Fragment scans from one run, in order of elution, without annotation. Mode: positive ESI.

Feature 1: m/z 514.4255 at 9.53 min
    mz 67.0544; rel_int 15.42
    mz 69.0700; rel_int 11.11
    mz 70.0652; rel_int 54.79
    mz 81.0699; rel_int 50.39
    mz 95.0856; rel_int 40.75
    mz 96.0444; rel_int 22.71
    mz 98.0601; rel_int 7.84
    mz 105.0700; rel_int 8.29
    mz 107.0856; rel_int 12.28
    mz 109.1013; rel_int 26.17
    mz 123.1169; rel_int 8.34
    mz 137.1326; rel_int 17.41
    mz 139.0391; rel_int 8.81
    mz 147.1169; rel_int 20.43
    mz 234.1853; rel_int 47.24
    mz 235.1330; rel_int 9.17
    mz 236.2010; rel_int 16.16
    mz 252.1959; rel_int 13.79
    mz 263.2370; rel_int 10.86
    mz 350.3051; rel_int 10.02
    mz 358.2739; rel_int 9.66
    mz 514.4302; rel_int 100.00

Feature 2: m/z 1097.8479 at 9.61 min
    mz 140.1070; rel_int 8.00
    mz 198.1125; rel_int 2.39
    mz 264.1958; rel_int 18.49
    mz 265.1991; rel_int 1.52
    mz 274.1778; rel_int 3.09
    mz 286.1775; rel_int 1.10
    mz 554.4175; rel_int 28.25
    mz 555.4208; rel_int 4.31
    mz 566.4172; rel_int 100.00
    mz 567.4204; rel_int 16.38

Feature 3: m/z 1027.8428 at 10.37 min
    mz 96.0444; rel_int 2.08
    mz 109.1012; rel_int 1.09
    mz 234.1854; rel_int 3.45
    mz 256.1673; rel_int 10.14
    mz 512.4076; rel_int 67.92
    mz 513.4109; rel_int 10.92
    mz 538.4235; rel_int 100.00
    mz 539.4267; rel_int 16.89

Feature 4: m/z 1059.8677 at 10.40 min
    mz 128.0705; rel_int 1.63
    mz 234.1862; rel_int 1.42
    mz 256.1674; rel_int 3.97
    mz 288.1935; rel_int 19.14
    mz 289.1964; rel_int 1.72
    mz 309.2790; rel_int 2.93
    mz 512.4072; rel_int 11.09
    mz 513.4103; rel_int 1.58
    mz 538.4234; rel_int 35.94
    mz 539.4262; rel_int 7.12
    mz 544.4340; rel_int 100.00
    mz 545.4372; rel_int 15.50
    mz 570.4489; rel_int 42.14
    mz 571.4518; rel_int 8.07

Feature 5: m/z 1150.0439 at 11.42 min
    mz 81.0701; rel_int 3.27
    mz 95.0855; rel_int 2.86
    mz 109.1012; rel_int 1.61
    mz 198.1126; rel_int 2.31
    mz 282.2794; rel_int 8.44
    mz 300.2901; rel_int 2.58
    mz 306.2793; rel_int 100.00
    mz 307.2851; rel_int 7.92
    mz 308.2947; rel_int 15.45
    mz 324.2899; rel_int 30.15
    mz 325.2923; rel_int 2.53
    mz 326.3055; rel_int 3.99

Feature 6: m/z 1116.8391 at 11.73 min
    mz 79.0530; rel_int 2.15
    mz 81.0688; rel_int 7.50
    mz 83.0843; rel_int 2.55
    mz 95.0842; rel_int 7.47
    mz 107.0840; rel_int 2.41
    mz 109.0998; rel_int 4.22
    mz 121.0994; rel_int 2.53
    mz 198.1129; rel_int 5.99
    mz 220.0946; rel_int 30.44
    mz 221.0985; rel_int 2.72
    mz 319.2241; rel_int 13.82
    mz 320.2282; rel_int 3.82
    mz 321.2401; rel_int 11.20
    mz 637.4799; rel_int 9.66
    mz 638.4822; rel_int 6.88
    mz 639.4947; rel_int 22.88
    mz 640.4999; rel_int 4.91
    mz 917.7202; rel_int 3.93
    mz 918.7233; rel_int 19.56
    mz 919.7344; rel_int 100.00
    mz 920.7394; rel_int 31.64
    mz 1116.8398; rel_int 81.88

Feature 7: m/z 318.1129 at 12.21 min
    mz 95.0494; rel_int 2.22
    mz 153.0185; rel_int 3.22
    mz 155.0343; rel_int 2.14
    mz 207.0654; rel_int 3.16
    mz 211.0641; rel_int 2.14
    mz 229.0751; rel_int 3.56
    mz 236.0585; rel_int 3.79
    mz 244.8608; rel_int 2.79
    mz 254.0699; rel_int 14.15
    mz 254.8446; rel_int 2.83
    mz 272.0809; rel_int 100.00
    mz 272.8551; rel_int 7.57
    mz 273.0837; rel_int 6.47
    mz 277.0865; rel_int 7.68
    mz 278.1753; rel_int 10.82
    mz 290.0915; rel_int 27.56
    mz 295.0967; rel_int 36.57
    mz 295.8709; rel_int 3.02
    mz 296.0994; rel_int 3.00
    mz 301.1442; rel_int 6.05
    mz 313.1074; rel_int 3.79
    mz 318.1129; rel_int 10.14

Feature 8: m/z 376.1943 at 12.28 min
    mz 55.9347; rel_int 1.45
    mz 69.0700; rel_int 1.71
    mz 72.9376; rel_int 1.19
    mz 81.0700; rel_int 1.36
    mz 90.9477; rel_int 1.43
    mz 237.0577; rel_int 2.44
    mz 243.0671; rel_int 1.82
    mz 255.0670; rel_int 3.15
    mz 278.0869; rel_int 1.18
    mz 283.1170; rel_int 2.00
    mz 306.1375; rel_int 1.25
    mz 308.1545; rel_int 1.36
    mz 331.1348; rel_int 6.40
    mz 332.1388; rel_int 1.51
    mz 333.1507; rel_int 20.45
    mz 334.1601; rel_int 4.77
    mz 335.1667; rel_int 100.00
    mz 336.1720; rel_int 14.29
    mz 351.1604; rel_int 2.78
    mz 353.1723; rel_int 2.96
    mz 374.1766; rel_int 3.27
    mz 376.1930; rel_int 26.37

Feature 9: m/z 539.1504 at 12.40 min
    mz 226.8935; rel_int 7.97
    mz 254.8883; rel_int 3.07
    mz 264.8731; rel_int 3.07
    mz 307.1358; rel_int 6.26
    mz 309.1510; rel_int 13.68
    mz 311.1665; rel_int 3.74
    mz 327.1615; rel_int 9.80
    mz 329.1772; rel_int 19.84
    mz 347.1878; rel_int 11.10
    mz 417.1025; rel_int 4.85
    mz 419.1182; rel_int 29.15
    mz 420.1175; rel_int 4.46
    mz 431.1202; rel_int 4.38
    mz 442.1358; rel_int 3.16
    mz 457.0963; rel_int 27.39
    mz 475.1080; rel_int 100.00
    mz 476.1111; rel_int 15.05
    mz 493.1196; rel_int 17.57
    mz 498.1244; rel_int 27.51
    mz 499.1266; rel_int 4.91
    mz 516.1353; rel_int 4.34
    mz 539.1493; rel_int 4.36

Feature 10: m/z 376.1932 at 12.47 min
    mz 55.9347; rel_int 3.87
    mz 72.9371; rel_int 2.36
    mz 90.9478; rel_int 3.67
    mz 151.9769; rel_int 2.66
    mz 237.0570; rel_int 2.73
    mz 243.0669; rel_int 1.60
    mz 255.0672; rel_int 4.14
    mz 275.0710; rel_int 1.99
    mz 277.0885; rel_int 1.70
    mz 278.0917; rel_int 1.59
    mz 283.1173; rel_int 2.41
    mz 288.8398; rel_int 1.62
    mz 331.1351; rel_int 5.74
    mz 332.1424; rel_int 2.50
    mz 333.1509; rel_int 23.61
    mz 334.1586; rel_int 11.56
    mz 335.1666; rel_int 100.00
    mz 336.1713; rel_int 15.14
    mz 351.1628; rel_int 3.04
    mz 353.1741; rel_int 3.16
    mz 374.1778; rel_int 2.33
    mz 376.1930; rel_int 11.59

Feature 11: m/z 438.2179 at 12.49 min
    mz 55.9348; rel_int 45.61
    mz 71.9295; rel_int 16.41
    mz 72.9372; rel_int 43.19
    mz 90.9479; rel_int 39.43
    mz 113.9639; rel_int 59.91
    mz 123.9454; rel_int 11.79
    mz 129.9713; rel_int 12.71
    mz 131.9746; rel_int 30.35
    mz 131.9862; rel_int 21.17
    mz 141.9589; rel_int 74.80
    mz 147.9818; rel_int 12.19
    mz 149.0235; rel_int 13.84
    mz 151.9766; rel_int 21.03
    mz 159.9693; rel_int 100.00
    mz 182.9855; rel_int 17.64
    mz 334.1588; rel_int 15.37
    mz 343.9873; rel_int 25.29
    mz 369.9665; rel_int 11.55
    mz 371.9823; rel_int 41.21
    mz 387.9781; rel_int 46.09
    mz 415.9722; rel_int 69.82
    mz 438.2214; rel_int 17.41

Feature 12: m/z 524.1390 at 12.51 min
    mz 70.0750; rel_int 7.95
    mz 255.0680; rel_int 7.76
    mz 257.0835; rel_int 3.86
    mz 333.1507; rel_int 25.39
    mz 334.1546; rel_int 15.94
    mz 335.1669; rel_int 100.00
    mz 336.1697; rel_int 59.47
    mz 337.1823; rel_int 98.19
    mz 338.1857; rel_int 12.00
    mz 353.1754; rel_int 12.21
    mz 355.1933; rel_int 78.96
    mz 356.1968; rel_int 11.81
    mz 376.1936; rel_int 3.87
    mz 378.2090; rel_int 16.15
    mz 445.1329; rel_int 7.56
    mz 482.1027; rel_int 7.45
    mz 483.1118; rel_int 64.75
    mz 484.1165; rel_int 4.11
    mz 500.1198; rel_int 7.33
    mz 501.1234; rel_int 77.25
    mz 502.1259; rel_int 10.02
    mz 524.1387; rel_int 22.14

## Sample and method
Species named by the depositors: Alternaria
Acquired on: Q Exactive
Study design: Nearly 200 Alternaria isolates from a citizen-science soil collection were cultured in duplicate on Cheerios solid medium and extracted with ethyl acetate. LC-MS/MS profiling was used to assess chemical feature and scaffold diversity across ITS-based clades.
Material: fungal culture extract
Extract: ethyl acetate
Time: 3 weeks
Method: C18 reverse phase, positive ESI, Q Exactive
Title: Chemical and Genetic Fungal Diversity
Accession: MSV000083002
